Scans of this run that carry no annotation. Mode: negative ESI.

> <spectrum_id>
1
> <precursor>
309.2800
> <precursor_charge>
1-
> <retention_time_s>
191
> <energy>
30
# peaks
309.280 <100> / 77.318 <1>
//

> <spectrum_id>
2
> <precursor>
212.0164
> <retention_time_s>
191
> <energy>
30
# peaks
156.012 <20> / 148.112 <100> / 146.097 <46> / 141.001 <33> / 136.043 <24> / 134.027 <6> / 92.049 <31>
//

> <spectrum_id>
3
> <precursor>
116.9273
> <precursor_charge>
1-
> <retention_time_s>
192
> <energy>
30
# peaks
116.927 <100> / 99.925 <24> / 90.008 <2>
//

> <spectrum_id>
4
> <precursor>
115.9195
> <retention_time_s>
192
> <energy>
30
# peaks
115.920 <100> / 99.925 <26> / 89.013 <39>
//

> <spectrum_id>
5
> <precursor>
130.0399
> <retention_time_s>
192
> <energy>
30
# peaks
130.040 <100> / 89.013 <23> / 78.306 <12> / 78.251 <12> / 74.281 <13>
//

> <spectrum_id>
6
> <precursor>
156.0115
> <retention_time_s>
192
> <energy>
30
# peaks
156.012 <100> / 129.045 <4> / 92.049 <39> / 78.972 <2>
//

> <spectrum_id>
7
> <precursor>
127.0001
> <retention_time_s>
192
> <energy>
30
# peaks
112.457 <100> / 111.514 <89> / 95.022 <92> / 75.658 <99>
//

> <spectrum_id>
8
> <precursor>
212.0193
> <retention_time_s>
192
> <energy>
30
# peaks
156.011 <18> / 148.112 <100> / 146.097 <44> / 141.000 <32> / 136.043 <20> / 92.049 <29>
//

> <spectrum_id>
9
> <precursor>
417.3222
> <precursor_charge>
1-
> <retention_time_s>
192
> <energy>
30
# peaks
414.729 <48> / 250.870 <46> / 218.002 <100> / 206.492 <51> / 118.263 <46> / 76.156 <42>
//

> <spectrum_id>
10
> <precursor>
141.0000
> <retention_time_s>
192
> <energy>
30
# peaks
99.891 <100>
//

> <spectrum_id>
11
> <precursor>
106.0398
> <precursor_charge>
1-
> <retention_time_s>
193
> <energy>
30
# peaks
106.040 <100> / 79.029 <4>
//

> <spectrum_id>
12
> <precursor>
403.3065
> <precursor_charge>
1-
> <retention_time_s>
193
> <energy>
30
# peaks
331.267 <100> / 319.898 <75> / 263.996 <71> / 146.922 <65> / 133.064 <72> / 116.972 <78>
//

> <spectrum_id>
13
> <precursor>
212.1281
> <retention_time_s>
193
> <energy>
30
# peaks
212.124 <11> / 156.012 <21> / 148.112 <100> / 146.096 <45> / 141.000 <35> / 136.043 <26> / 92.049 <32>
//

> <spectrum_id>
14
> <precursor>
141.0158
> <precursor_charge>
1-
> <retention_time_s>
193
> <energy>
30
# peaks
115.919 <98> / 114.009 <100>
//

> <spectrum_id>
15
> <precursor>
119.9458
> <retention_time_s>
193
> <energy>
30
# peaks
79.029 <100>
//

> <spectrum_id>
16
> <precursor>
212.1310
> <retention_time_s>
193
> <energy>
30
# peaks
156.012 <21> / 148.112 <100> / 146.096 <49> / 141.001 <30> / 136.043 <26> / 134.027 <6> / 92.049 <32>
//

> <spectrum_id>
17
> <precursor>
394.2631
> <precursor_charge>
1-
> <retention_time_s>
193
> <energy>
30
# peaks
194.945 <91> / 158.613 <100> / 138.361 <90>
//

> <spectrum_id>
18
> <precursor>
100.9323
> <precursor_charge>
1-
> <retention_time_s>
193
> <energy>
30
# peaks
100.932 <100> / 91.119 <1>
//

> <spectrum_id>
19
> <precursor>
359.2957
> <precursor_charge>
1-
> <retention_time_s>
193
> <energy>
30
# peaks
359.296 <100> / 331.268 <2> / 315.305 <2> / 299.132 <1> / 258.110 <1> / 211.121 <1> / 127.000 <2> / 101.874 <1>
//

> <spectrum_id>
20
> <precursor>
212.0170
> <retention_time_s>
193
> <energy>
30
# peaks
156.012 <19> / 148.112 <100> / 146.097 <41> / 141.001 <32> / 136.043 <20> / 134.027 <7> / 92.049 <26>
//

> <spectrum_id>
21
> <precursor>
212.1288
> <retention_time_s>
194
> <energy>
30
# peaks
156.011 <24> / 148.112 <100> / 146.096 <47> / 141.001 <31> / 136.043 <19> / 92.049 <29>
//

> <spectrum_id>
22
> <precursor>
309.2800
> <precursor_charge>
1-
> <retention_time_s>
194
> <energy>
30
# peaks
309.280 <100> / 77.318 <1>
//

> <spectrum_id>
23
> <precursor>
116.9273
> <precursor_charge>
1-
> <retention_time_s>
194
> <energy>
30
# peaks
116.927 <100> / 99.925 <22> / 90.008 <2>
//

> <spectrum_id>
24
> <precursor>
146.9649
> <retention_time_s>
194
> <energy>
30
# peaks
139.207 <87> / 124.308 <100> / 85.254 <86> / 79.919 <85> / 74.934 <96>
//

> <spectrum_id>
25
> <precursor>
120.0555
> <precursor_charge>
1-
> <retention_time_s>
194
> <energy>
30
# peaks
120.056 <100> / 70.095 <7>
//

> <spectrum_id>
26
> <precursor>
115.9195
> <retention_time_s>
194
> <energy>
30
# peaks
115.920 <100> / 99.924 <13> / 89.013 <36>
//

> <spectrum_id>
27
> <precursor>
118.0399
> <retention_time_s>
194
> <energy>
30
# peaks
118.040 <100> / 100.925 <55> / 96.100 <10> / 91.029 <64>
//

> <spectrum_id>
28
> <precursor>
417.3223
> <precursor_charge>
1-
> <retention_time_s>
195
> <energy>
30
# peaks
218.752 <100> / 174.093 <79> / 115.920 <89> / 71.947 <85>
//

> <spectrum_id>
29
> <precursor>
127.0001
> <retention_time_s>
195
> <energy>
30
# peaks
113.122 <100> / 107.794 <86> / 78.389 <91>
//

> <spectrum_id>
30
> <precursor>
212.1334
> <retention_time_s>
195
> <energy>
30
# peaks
156.011 <19> / 148.112 <100> / 146.097 <50> / 141.001 <31> / 136.043 <21> / 134.027 <6> / 92.049 <31>
//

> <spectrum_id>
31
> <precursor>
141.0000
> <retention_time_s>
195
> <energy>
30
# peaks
127.510 <84> / 121.205 <100> / 100.948 <100> / 75.925 <78>
//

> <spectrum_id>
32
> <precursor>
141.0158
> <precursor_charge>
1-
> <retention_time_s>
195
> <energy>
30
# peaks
141.019 <100> / 136.664 <41> / 122.556 <44> / 106.459 <43> / 103.585 <40> / 84.476 <53>
//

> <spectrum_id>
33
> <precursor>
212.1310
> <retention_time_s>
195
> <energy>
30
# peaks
156.012 <21> / 148.112 <100> / 146.096 <45> / 141.000 <29> / 136.043 <23> / 134.027 <5> / 92.049 <29>
//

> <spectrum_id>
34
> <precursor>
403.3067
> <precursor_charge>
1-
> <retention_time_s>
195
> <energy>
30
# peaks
403.311 <100> / 387.275 <9> / 116.971 <12> / 81.003 <10>
//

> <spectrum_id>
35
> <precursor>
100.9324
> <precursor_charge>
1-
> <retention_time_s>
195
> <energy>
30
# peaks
100.932 <100> / 99.925 <62>
//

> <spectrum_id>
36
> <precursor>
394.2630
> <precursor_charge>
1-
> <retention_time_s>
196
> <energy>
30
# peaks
330.245 <75> / 287.857 <61> / 220.231 <100>
//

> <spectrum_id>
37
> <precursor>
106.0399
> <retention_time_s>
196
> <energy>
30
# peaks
106.040 <100> / 88.948 <3> / 83.502 <3> / 70.105 <3>
//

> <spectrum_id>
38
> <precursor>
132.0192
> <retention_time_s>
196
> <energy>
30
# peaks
91.029 <100> / 77.013 <85>
//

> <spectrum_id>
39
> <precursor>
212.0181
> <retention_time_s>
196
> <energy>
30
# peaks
156.011 <21> / 148.112 <100> / 146.096 <48> / 141.001 <32> / 136.043 <20> / 134.027 <6> / 92.049 <26>
//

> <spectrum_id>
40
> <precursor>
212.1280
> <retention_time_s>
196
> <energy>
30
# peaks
156.011 <22> / 148.112 <100> / 146.096 <46> / 141.001 <28> / 136.043 <23> / 134.027 <5> / 92.049 <27>
//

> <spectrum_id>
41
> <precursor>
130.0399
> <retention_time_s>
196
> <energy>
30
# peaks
130.040 <100> / 117.385 <11> / 89.013 <20> / 70.550 <10>
//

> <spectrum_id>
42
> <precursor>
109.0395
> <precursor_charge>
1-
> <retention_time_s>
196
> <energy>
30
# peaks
109.040 <100> / 93.885 <16> / 87.803 <14> / 82.029 <25> / 81.667 <13> / 78.348 <14>
//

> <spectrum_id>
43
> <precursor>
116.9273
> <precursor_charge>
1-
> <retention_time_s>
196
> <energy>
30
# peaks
116.927 <100> / 99.925 <23> / 90.008 <1> / 89.013 <1>
//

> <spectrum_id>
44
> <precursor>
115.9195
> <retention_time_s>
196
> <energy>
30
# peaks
115.920 <100> / 99.925 <20> / 89.013 <28>
//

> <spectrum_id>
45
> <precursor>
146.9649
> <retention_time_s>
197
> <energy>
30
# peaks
121.450 <87> / 89.205 <100>
//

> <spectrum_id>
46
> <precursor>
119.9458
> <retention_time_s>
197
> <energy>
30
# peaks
120.056 <100> / 120.019 <8>
//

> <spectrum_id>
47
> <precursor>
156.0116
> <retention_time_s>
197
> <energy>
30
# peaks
156.012 <100> / 129.045 <2> / 92.049 <38> / 79.980 <2> / 78.972 <2>
//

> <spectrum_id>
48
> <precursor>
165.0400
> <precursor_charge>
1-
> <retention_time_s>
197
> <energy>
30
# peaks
165.040 <30> / 149.009 <100> / 121.028 <2> / 93.000 <2> / 74.990 <4>
//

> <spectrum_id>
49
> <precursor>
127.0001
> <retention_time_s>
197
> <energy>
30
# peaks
112.243 <100> / 76.329 <70>
//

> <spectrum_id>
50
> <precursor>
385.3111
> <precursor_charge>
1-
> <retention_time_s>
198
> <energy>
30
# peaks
385.311 <100> / 352.053 <1> / 341.320 <4> / 218.002 <2>
//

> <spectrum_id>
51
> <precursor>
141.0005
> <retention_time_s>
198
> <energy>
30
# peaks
114.008 <88> / 78.012 <100>
//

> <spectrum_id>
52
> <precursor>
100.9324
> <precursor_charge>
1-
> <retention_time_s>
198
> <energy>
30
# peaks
100.932 <100> / 83.930 <1> / 72.981 <1>
//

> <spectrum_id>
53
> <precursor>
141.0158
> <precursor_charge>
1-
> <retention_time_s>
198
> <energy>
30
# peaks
141.045 <76> / 141.019 <100>
//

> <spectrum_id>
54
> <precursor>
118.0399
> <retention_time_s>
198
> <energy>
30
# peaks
118.040 <100> / 100.925 <67> / 91.029 <66>
//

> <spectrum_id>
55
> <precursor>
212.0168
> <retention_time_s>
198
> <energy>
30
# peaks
156.012 <19> / 148.112 <100> / 146.097 <43> / 141.000 <32> / 136.043 <21> / 134.027 <6> / 92.049 <30>
//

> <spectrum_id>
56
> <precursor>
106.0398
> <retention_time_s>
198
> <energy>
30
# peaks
106.040 <100> / 104.070 <3> / 102.509 <3> / 76.595 <3>
//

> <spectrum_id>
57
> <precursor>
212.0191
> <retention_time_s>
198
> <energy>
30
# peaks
156.012 <21> / 148.112 <100> / 146.097 <44> / 141.000 <29> / 136.043 <21> / 92.049 <28>
//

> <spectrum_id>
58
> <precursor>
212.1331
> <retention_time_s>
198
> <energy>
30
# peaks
156.011 <21> / 148.112 <100> / 146.096 <49> / 141.000 <31> / 136.043 <23> / 134.027 <5> / 92.049 <28>
//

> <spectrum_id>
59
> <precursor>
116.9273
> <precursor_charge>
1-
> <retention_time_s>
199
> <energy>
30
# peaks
116.927 <100> / 99.925 <24> / 90.009 <1>
//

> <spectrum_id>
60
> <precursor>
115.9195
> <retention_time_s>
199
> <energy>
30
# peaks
115.919 <100> / 99.924 <30> / 94.904 <5> / 89.013 <30>
//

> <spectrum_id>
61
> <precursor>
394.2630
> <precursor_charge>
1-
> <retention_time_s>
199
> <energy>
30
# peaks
334.267 <80> / 253.916 <100> / 190.014 <89>
//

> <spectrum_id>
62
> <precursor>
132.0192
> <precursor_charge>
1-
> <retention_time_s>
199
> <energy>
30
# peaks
95.063 <42> / 91.029 <100> / 89.961 <42> / 77.013 <61>
//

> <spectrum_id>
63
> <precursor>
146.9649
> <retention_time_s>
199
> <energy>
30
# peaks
135.363 <100> / 76.921 <97>
//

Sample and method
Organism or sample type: Homo sapiens
Mass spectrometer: Thermo Q Exactive HF hybrid Orbitrap
Preparation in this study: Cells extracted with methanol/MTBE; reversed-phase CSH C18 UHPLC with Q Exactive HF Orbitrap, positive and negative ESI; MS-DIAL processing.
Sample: method: reversed phase C18, negative mode; treatment: fatty acid supplementation; mass range: lowmz; genotype: HADHA mutant; time: 12 days; material: iPSC-derived cardiomyocytes
Title: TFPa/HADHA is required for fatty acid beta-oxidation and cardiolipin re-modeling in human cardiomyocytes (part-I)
